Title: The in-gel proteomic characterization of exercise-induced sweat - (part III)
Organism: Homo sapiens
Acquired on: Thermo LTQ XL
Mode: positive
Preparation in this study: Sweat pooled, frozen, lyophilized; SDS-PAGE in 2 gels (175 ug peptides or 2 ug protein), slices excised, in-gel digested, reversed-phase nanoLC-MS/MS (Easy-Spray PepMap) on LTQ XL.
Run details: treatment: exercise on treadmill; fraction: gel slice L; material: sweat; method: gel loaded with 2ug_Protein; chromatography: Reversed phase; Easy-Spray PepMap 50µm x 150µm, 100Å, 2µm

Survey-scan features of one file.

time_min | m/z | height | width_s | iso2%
44.71 | 836.053 | 1.6e4 | 110 | -
44.71 | 838.210 | 1.3e4 | 79 | -
44.85 | 927.316 | 6.4e4 | 24 | -
44.85 | 908.308 | 5.7e4 | 64 | -
44.85 | 1008.249 | 5.7e4 | 48 | -
44.85 | 1209.409 | 5.0e4 | 73 | -
44.85 | 1088.769 | 4.7e4 | 95 | -
44.85 | 839.746 | 4.5e4 | 56 | -
44.85 | 851.903 | 4.3e4 | 158 | -
44.85 | 838.055 | 4.1e4 | 72 | -
44.85 | 836.206 | 3.7e4 | 32 | -
44.85 | 1106.971 | 3.4e4 | 40 | -
44.85 | 839.901 | 3.4e4 | 112 | -
44.85 | 1088.969 | 3.3e4 | 112 | -
44.85 | 924.396 | 3.3e4 | 48 | -
44.85 | 927.149 | 3.2e4 | 32 | -
44.85 | 778.194 | 3.1e4 | 120 | -
44.85 | 924.644 | 3.0e4 | 73 | -
44.85 | 907.809 | 2.9e4 | 96 | -
44.85 | 836.361 | 2.8e4 | 143 | -
44.85 | 1112.776 | 2.7e4 | 79 | -
44.85 | 1113.377 | 2.7e4 | 64 | -
44.85 | 821.352 | 2.6e4 | 89 | -
44.85 | 992.157 | 2.6e4 | 72 | -
44.85 | 873.060 | 2.4e4 | 112 | -
44.85 | 872.658 | 2.3e4 | 57 | -
44.85 | 1208.963 | 2.3e4 | 175 | -
44.85 | 813.067 | 2.1e4 | 65 | -
44.85 | 1090.067 | 2.1e4 | 88 | -
44.85 | 1185.949 | 2.0e4 | 97 | -
44.85 | 793.417 | 2.0e4 | 105 | -
44.85 | 853.058 | 2.0e4 | 120 | -
44.85 | 1232.526 | 1.9e4 | 120 | -
44.85 | 841.055 | 1.8e4 | 49 | -
44.85 | 884.469 | 1.7e4 | 97 | -
44.85 | 1090.169 | 1.5e4 | 97 | -
44.85 | 971.967 | 1.4e4 | 128 | -
44.85 | 776.908 | 1.2e4 | 49 | -
44.85 | 1004.341 | 1.1e4 | 40 | -
44.98 | 1088.568 | 6.6e4 | 152 | -
44.98 | 1107.773 | 5.8e4 | 143 | -
44.98 | 725.914 | 5.3e4 | 64 | -
44.98 | 725.980 | 5.0e4 | 56 | -
44.98 | 1107.873 | 4.0e4 | 126 | -
44.98 | 970.414 | 2.9e4 | 167 | -
44.98 | 889.546 | 2.8e4 | 97 | -
44.98 | 908.893 | 2.7e4 | 56 | -
44.98 | 1106.872 | 2.6e4 | 79 | -
44.98 | 991.063 | 2.5e4 | 89 | -
44.98 | 909.559 | 2.5e4 | 158 | -
44.98 | 777.408 | 2.3e4 | 151 | -
44.98 | 776.549 | 2.2e4 | 159 | -
44.98 | 726.114 | 2.2e4 | 136 | -
44.98 | 989.153 | 2.0e4 | 112 | -
44.98 | 1360.458 | 2.0e4 | 175 | -
44.98 | 820.354 | 1.6e4 | 57 | -
44.98 | 1008.611 | 1.5e4 | 64 | -
44.98 | 1110.375 | 1.5e4 | 268 | -
44.98 | 824.663 | 1.2e4 | 105 | -
44.98 | 924.978 | 1.1e4 | 73 | -
45.11 | 1007.158 | 7.4e4 | 118 | -
45.11 | 1383.839 | 7.1e4 | 167 | -
45.11 | 987.477 | 5.6e4 | 48 | -
45.11 | 889.713 | 3.7e4 | 105 | -
45.11 | 979.328 | 3.4e4 | 72 | -
45.11 | 791.125 | 3.3e4 | 40 | -
45.11 | 909.726 | 3.3e4 | 88 | -
45.11 | 1108.973 | 3.2e4 | 64 | -
45.11 | 1231.968 | 2.7e4 | 56 | -
45.11 | 909.475 | 2.7e4 | 174 | -
45.11 | 922.563 | 2.5e4 | 32 | -
45.11 | 838.285 | 2.4e4 | 88 | -
45.11 | 853.289 | 2.4e4 | 134 | -
45.11 | 828.664 | 2.2e4 | 48 | -
45.11 | 1383.464 | 2.2e4 | 126 | -
45.11 | 1088.068 | 2.2e4 | 88 | -
45.11 | 1231.081 | 2.1e4 | 126 | -
45.11 | 836.438 | 2.1e4 | 79 | -
45.11 | 849.672 | 1.9e4 | 87 | -
45.11 | 1233.859 | 1.8e4 | 197 | -
45.11 | 911.055 | 1.7e4 | 48 | -
45.11 | 848.902 | 1.7e4 | 110 | -
45.11 | 840.978 | 1.6e4 | 128 | -
45.11 | 915.429 | 1.2e4 | 96 | -
45.24 | 979.145 | 7.4e4 | 40 | -
45.24 | 1006.521 | 7.3e4 | 103 | -
45.24 | 1107.072 | 7.2e4 | 72 | -
45.24 | 922.811 | 7.1e4 | 159 | -
45.24 | 1229.968 | 6.8e4 | 87 | -
45.24 | 989.973 | 6.7e4 | 81 | -
45.24 | 852.134 | 6.6e4 | 158 | 36
45.24 | 1005.521 | 6.0e4 | 94 | -
45.24 | 778.836 | 5.7e4 | 89 | -
45.24 | 851.980 | 5.4e4 | 71 | -
45.24 | 838.747 | 5.0e4 | 103 | -
45.24 | 838.514 | 4.8e4 | 96 | -
45.24 | 908.641 | 4.8e4 | 97 | -
45.24 | 889.796 | 4.6e4 | 56 | -
45.24 | 979.236 | 4.5e4 | 174 | -
45.24 | 1230.859 | 4.5e4 | 167 | -
45.24 | 1005.156 | 4.3e4 | 79 | -
45.24 | 839.824 | 3.9e4 | 64 | -
45.24 | 779.051 | 3.6e4 | 56 | -
45.24 | 838.439 | 3.5e4 | 128 | -
45.24 | 1077.060 | 3.4e4 | 222 | -
45.24 | 908.224 | 3.3e4 | 128 | -
45.24 | 1077.359 | 3.2e4 | 159 | -
45.24 | 851.749 | 3.2e4 | 87 | -
45.24 | 908.725 | 3.1e4 | 105 | -
45.24 | 726.248 | 3.0e4 | 80 | -
45.24 | 924.145 | 2.7e4 | 142 | -
45.24 | 897.886 | 2.6e4 | 110 | -
45.24 | 776.406 | 2.5e4 | 55 | -
45.24 | 850.904 | 2.4e4 | 213 | -
45.24 | 791.268 | 2.3e4 | 72 | -
45.24 | 924.061 | 2.0e4 | 126 | -
45.24 | 1385.714 | 2.0e4 | 79 | -
45.24 | 1108.572 | 1.9e4 | 95 | -
45.24 | 920.730 | 1.9e4 | 94 | -
45.24 | 1091.572 | 1.7e4 | 120 | -
45.24 | 1385.963 | 1.7e4 | 151 | -
45.24 | 1196.508 | 1.7e4 | 64 | -
45.24 | 835.442 | 1.6e4 | 79 | -
45.24 | 969.732 | 1.6e4 | 88 | -
45.24 | 992.519 | 1.5e4 | 86 | -
45.24 | 861.451 | 1.4e4 | 136 | -
45.24 | 834.206 | 1.3e4 | 71 | -
45.24 | 982.408 | 1.3e4 | 55 | -
45.24 | 969.511 | 1.1e4 | 112 | -
45.38 | 837.208 | 6.8e4 | 120 | -
45.38 | 990.064 | 6.7e4 | 135 | -
45.38 | 852.057 | 6.5e4 | 134 | -
45.38 | 838.593 | 5.9e4 | 128 | -
45.38 | 989.244 | 5.3e4 | 88 | -
45.38 | 922.728 | 5.3e4 | 110 | -
45.38 | 1007.249 | 5.1e4 | 167 | -
45.38 | 979.419 | 4.3e4 | 103 | -
45.38 | 1005.341 | 3.9e4 | 63 | 100
45.38 | 1006.430 | 3.6e4 | 79 | -
45.38 | 979.510 | 3.3e4 | 151 | -
45.38 | 922.643 | 3.3e4 | 88 | -
45.38 | 897.801 | 2.6e4 | 111 | -
45.38 | 979.055 | 2.4e4 | 71 | -
45.38 | 873.160 | 2.3e4 | 159 | -
45.38 | 852.443 | 2.2e4 | 103 | -
45.38 | 909.308 | 1.9e4 | 71 | -
45.38 | 992.245 | 1.9e4 | 55 | -
45.38 | 873.261 | 1.9e4 | 55 | -
45.38 | 848.750 | 1.8e4 | 72 | -
45.38 | 1196.621 | 1.8e4 | 159 | -
45.38 | 840.900 | 1.6e4 | 71 | -
45.38 | 1000.159 | 1.5e4 | 55 | -
45.38 | 725.714 | 1.5e4 | 105 | -
45.38 | 824.895 | 1.4e4 | 105 | -
45.51 | 1383.964 | 7.2e4 | 166 | -
45.51 | 1088.268 | 5.7e4 | 143 | -
45.51 | 1088.168 | 4.2e4 | 135 | -
45.51 | 1077.261 | 4.0e4 | 63 | -
45.51 | 1384.465 | 3.8e4 | 48 | -
45.51 | 725.847 | 3.8e4 | 112 | -
45.51 | 1008.431 | 3.5e4 | 111 | -
45.51 | 1113.177 | 3.4e4 | 31 | -
45.51 | 924.311 | 3.4e4 | 143 | -
45.51 | 1076.960 | 2.9e4 | 48 | -
45.51 | 1384.591 | 2.9e4 | 134 | -
45.51 | 1107.973 | 2.8e4 | 167 | -
45.51 | 906.807 | 2.7e4 | 112 | -
45.51 | 1228.191 | 2.7e4 | 47 | -
45.51 | 872.859 | 2.6e4 | 159 | -
45.51 | 1360.583 | 2.1e4 | 126 | -
45.51 | 776.335 | 2.0e4 | 97 | -
45.51 | 1196.954 | 1.8e4 | 127 | -
45.51 | 925.396 | 1.8e4 | 134 | -
45.51 | 780.122 | 1.8e4 | 112 | -
45.51 | 839.054 | 1.8e4 | 63 | -
45.51 | 903.471 | 1.6e4 | 86 | -
45.51 | 828.970 | 1.4e4 | 63 | -
45.51 | 793.780 | 1.1e4 | 47 | -
45.64 | 1383.715 | 6.1e4 | 110 | -
45.64 | 1384.340 | 5.4e4 | 118 | -
45.64 | 852.211 | 4.9e4 | 151 | -
45.64 | 852.365 | 4.2e4 | 102 | -
45.64 | 1360.333 | 4.0e4 | 48 | -
45.64 | 1209.075 | 3.8e4 | 62 | -
45.64 | 923.396 | 3.1e4 | 119 | -
45.64 | 872.960 | 3.1e4 | 63 | -
45.64 | 1105.473 | 3.1e4 | 79 | -
45.64 | 850.979 | 2.8e4 | 71 | -
45.64 | 1009.524 | 2.7e4 | 31 | -
45.64 | 1232.192 | 2.5e4 | 118 | -
45.64 | 1381.963 | 2.5e4 | 94 | -
45.64 | 1005.067 | 2.3e4 | 79 | -
45.64 | 1386.215 | 2.2e4 | 24 | -
45.64 | 793.873 | 2.1e4 | 112 | -
45.64 | 1209.743 | 2.1e4 | 105 | -
45.64 | 1386.090 | 2.1e4 | 94 | -
45.64 | 1231.636 | 1.9e4 | 119 | -
45.64 | 850.058 | 1.8e4 | 39 | -
45.64 | 828.817 | 1.7e4 | 62 | -
45.64 | 1110.275 | 1.6e4 | 165 | -
